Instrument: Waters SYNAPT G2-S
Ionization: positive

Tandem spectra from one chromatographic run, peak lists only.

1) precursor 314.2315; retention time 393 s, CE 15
{[105.0693,616], [128.0626,540], [140.9139,333], [144.0963,575], [144.1024,768], [145.0174,365], [145.0982,350], [149.1323,357], [154.1319,296], [169.1005,608], [187.0757,501], [228.1369,480], [253.1938,312], [255.1540,418], [274.1289,373], [289.1523,365], [299.1588,296], [314.2268,1000]}

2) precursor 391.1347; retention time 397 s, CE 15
{[105.0682,530], [119.0811,470], [144.9798,510], [145.0795,410], [147.1167,380], [170.0699,700], [186.0979,1000], [197.1362,380], [203.1151,390], [206.1134,450], [242.0424,390], [265.0734,420], [265.1540,440], [265.8508,390], [305.1512,790], [334.2394,650], [337.0261,370], [342.3839,970]}

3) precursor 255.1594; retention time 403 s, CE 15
{[112.0612,412], [115.0525,718], [127.0572,482], [129.0690,518], [130.0761,800], [131.0869,412], [143.0861,541], [145.1018,424], [147.1193,929], [151.0925,929], [155.0157,1000], [156.0814,459], [161.0638,506], [181.1032,659], [195.0697,424], [209.1327,494], [210.0955,400], [224.0068,412]}

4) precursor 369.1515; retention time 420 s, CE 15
{[145.1026,691], [147.0832,262], [150.0488,271], [159.1128,262], [172.1227,290], [174.1000,458], [175.1103,374], [183.0690,346], [184.0674,336], [186.0528,430], [191.0394,318], [197.0657,458], [213.1253,271], [227.0393,386], [248.9979,299], [291.1616,458], [354.2025,271], [355.2612,1000]}

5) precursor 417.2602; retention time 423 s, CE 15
{[112.9919,553], [113.0956,617], [126.9686,638], [130.0651,511], [154.0768,702], [159.1170,851], [166.0825,638], [170.0604,575], [196.0817,702], [211.0621,617], [211.1517,702], [213.1219,511], [225.1105,638], [260.0891,702], [286.2153,1000], [314.9913,596], [341.2721,511], [371.2440,873]}

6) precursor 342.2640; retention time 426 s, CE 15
{[107.0861,836], [109.1025,600], [117.0679,1000], [119.0876,673], [142.0761,600], [143.0850,727], [144.1013,580], [146.1048,600], [163.1487,479], [164.0234,545], [164.1526,964], [177.0234,854], [205.1631,870], [213.0216,509], [222.1862,709], [236.1403,746], [238.1618,509], [297.2242,509]}

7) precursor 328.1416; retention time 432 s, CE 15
{[104.0519,606], [143.0835,558], [145.1036,836], [172.0616,508], [182.0292,475], [185.1267,1000], [197.1357,590], [201.0896,508], [207.0902,475], [228.8841,967], [229.1696,459], [230.0826,541], [238.1050,792], [244.1077,443], [274.1542,475], [275.1324,459], [306.1054,459], [315.1504,639]}

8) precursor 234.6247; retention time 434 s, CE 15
{[106.0643,865], [121.0612,365], [123.0781,365], [124.0647,981], [131.0878,269], [139.0704,942], [145.0973,365], [150.0626,289], [151.9216,327], [155.0571,327], [163.0767,519], [163.1131,404], [165.1423,558], [193.1073,365], [195.1372,1000], [203.1246,365], [217.0942,481], [217.1052,596]}

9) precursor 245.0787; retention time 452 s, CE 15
{[120.0775,879], [124.9077,1000], [141.0686,704], [156.9280,704], [158.1080,815], [206.1102,963], [219.0948,889], [219.1692,556]}

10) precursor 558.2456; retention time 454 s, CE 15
{[182.1622,547], [221.0077,642], [274.0567,566], [285.1223,453], [299.1780,453], [323.2238,642], [362.2371,453], [383.1479,623], [398.2781,849], [423.9853,434], [432.2025,566], [438.2951,887], [460.2870,849], [476.5031,1000], [476.7842,509], [496.9009,453], [515.2897,528], [517.2233,773]}

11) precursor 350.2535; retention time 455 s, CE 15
{[119.0474,682], [123.9619,394], [133.0977,318], [145.1210,348], [159.1189,318], [190.0104,394], [191.0734,1000], [195.1059,333], [198.8920,530], [199.1521,682], [219.1070,364], [237.0473,379], [245.0784,561], [285.7061,333], [287.9483,318], [299.9749,348], [318.1779,727], [319.8771,773]}

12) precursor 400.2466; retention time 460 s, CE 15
{[105.0666,133], [123.0838,218], [183.0569,128], [197.0254,123], [207.9523,114], [226.8946,147], [238.8667,109], [238.9541,190], [245.1535,100], [255.1186,100], [286.8875,166], [303.7430,114], [315.0890,214], [345.1640,119], [378.3648,119], [381.2910,161], [385.2219,104], [400.2470,1000]}

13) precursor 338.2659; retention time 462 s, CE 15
{[118.9210,166], [126.0471,108], [174.9635,108], [180.0766,130], [186.0912,238], [218.9152,101], [225.1100,137], [261.8621,137], [262.7477,152], [275.8505,332], [276.0395,224], [280.0594,159], [294.0477,130], [300.9403,311], [338.2637,1000]}

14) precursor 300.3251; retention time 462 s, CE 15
{[115.0540,618], [121.1011,746], [141.0729,309], [143.0751,1000], [145.1013,255], [148.0742,582], [149.1362,563], [153.1299,455], [157.0902,618], [173.0979,327], [174.0697,327], [184.0778,400], [187.1476,1000], [193.0985,436], [201.1611,563], [203.0935,416], [231.2101,436], [289.9033,291]}

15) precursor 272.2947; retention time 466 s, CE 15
{[107.9416,571], [121.0300,1000], [137.8866,428], [138.9841,563], [139.0099,800], [147.0662,486], [156.0967,771], [170.9250,600], [192.0645,857], [216.1387,428], [235.1038,400]}

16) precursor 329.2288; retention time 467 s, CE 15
{[110.9142,239], [119.0683,164], [123.1172,284], [141.0685,306], [149.9919,187], [159.0831,179], [176.1209,179], [182.0970,142], [198.9657,119], [201.0932,142], [217.0841,112], [219.0227,261], [228.9724,164], [240.8619,261], [262.0629,142], [266.0191,142], [272.2939,224], [329.2334,1000]}

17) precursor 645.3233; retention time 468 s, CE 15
{[244.2953,708], [260.1746,750], [282.7906,786], [288.9012,679], [322.8681,679], [347.3974,679], [388.8162,714], [396.8003,1000], [443.1675,714], [460.3437,714], [470.1727,821], [471.3425,750], [489.3684,786], [509.1551,964], [531.1859,786], [547.0127,714], [547.8359,786], [549.2060,750]}

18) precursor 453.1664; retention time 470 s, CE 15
{[191.0369,317], [197.0836,333], [207.0703,333], [259.0480,283], [276.8207,1000], [279.1535,333], [281.1463,475], [281.1529,708], [285.7568,417], [287.1443,688], [364.3138,383], [373.1430,400], [385.1434,300], [395.1953,450], [413.2607,367], [416.2723,317], [421.2585,300], [435.2834,450]}

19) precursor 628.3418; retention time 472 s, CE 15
{[293.1715,161], [345.8208,134], [386.7989,167], [414.6938,228], [435.2973,181], [437.3058,221], [438.7484,221], [455.3082,1000], [455.3173,527], [456.3196,415], [480.3278,322], [497.3197,147], [510.2601,228], [520.7751,188], [522.2405,181], [527.6757,201], [529.7780,308], [570.1317,194]}

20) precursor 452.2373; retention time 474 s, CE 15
{[104.1164,593], [112.9908,468], [163.1451,447], [172.1216,468], [218.2155,511], [222.9155,426], [263.7711,1000], [283.9604,638], [286.7997,638], [295.9908,511], [352.1949,447], [368.9982,596], [385.1754,447], [386.1842,447], [393.3160,724], [410.1900,745], [428.4028,447], [439.4570,511]}

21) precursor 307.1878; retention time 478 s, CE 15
{[126.0299,531], [152.0489,656], [166.0823,938], [168.0937,750], [178.0771,469], [181.1669,625], [183.1774,688], [211.9908,562], [234.1153,781], [258.9417,469], [281.1390,469], [292.0061,875], [300.8246,1000], [301.9989,500], [304.9492,531], [307.1897,875]}

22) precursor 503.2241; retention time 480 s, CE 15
{[122.0348,278], [122.8835,547], [140.0659,547], [157.0628,253], [184.8864,480], [186.9151,253], [206.8977,440], [271.0339,267], [319.2089,387], [373.9139,493], [379.1545,382], [379.1636,283], [380.1674,1000], [386.8201,333], [397.1682,400], [420.7966,267], [460.1758,467], [503.2203,850]}

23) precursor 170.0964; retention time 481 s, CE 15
{[111.0646,1000], [129.0723,885], [132.0583,577], [141.0674,539], [144.0792,654], [151.0560,577], [152.1144,614], [153.0621,723], [170.0988,539]}

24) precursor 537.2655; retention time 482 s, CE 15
{[164.9351,393], [200.8700,229], [278.8242,205], [283.8372,295], [297.7522,377], [342.7749,197], [344.8862,197], [361.2320,1000], [363.1898,213], [363.8608,517], [369.9348,213], [379.1718,221], [392.1299,221], [464.8150,295], [481.9631,246], [520.3045,221], [522.3473,205], [537.2615,574]}

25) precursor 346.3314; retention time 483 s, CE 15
{[166.0761,571], [194.0594,905], [222.2665,643], [223.9826,762], [224.8940,665], [249.8571,405], [276.1230,1000], [279.1527,452], [282.8683,738], [298.3122,452], [300.8846,452], [328.2303,476], [330.2782,357]}

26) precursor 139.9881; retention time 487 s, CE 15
{[104.0162,987], [121.0778,1000]}

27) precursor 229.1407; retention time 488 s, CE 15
{[133.0583,1000], [152.0621,584], [165.0690,960], [173.0520,706], [187.1214,668]}

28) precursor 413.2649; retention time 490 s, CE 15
{[184.8901,714], [208.9368,397], [213.0101,524], [222.9075,286], [229.1611,296], [229.1680,275], [249.1151,222], [264.8649,524], [283.8765,1000], [286.8363,302], [313.1507,222], [314.7501,587], [330.0902,540], [355.1960,286], [383.1611,238], [394.0561,317], [413.2638,746]}

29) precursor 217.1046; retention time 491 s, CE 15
{[115.0563,707], [117.0486,800], [119.0499,720], [122.0830,760], [137.0705,800], [139.0423,640], [161.1761,1000], [182.9250,600]}

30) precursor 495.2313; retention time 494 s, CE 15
{[119.0879,80], [184.8919,65], [219.9364,72], [224.9169,88], [236.9480,57], [265.1185,114], [266.8703,194], [311.1197,72], [340.8540,95], [342.8201,76], [355.1837,53], [359.2100,118], [361.8759,80], [433.9901,69], [438.2712,72], [451.2486,88], [484.7327,57], [495.2356,1000]}
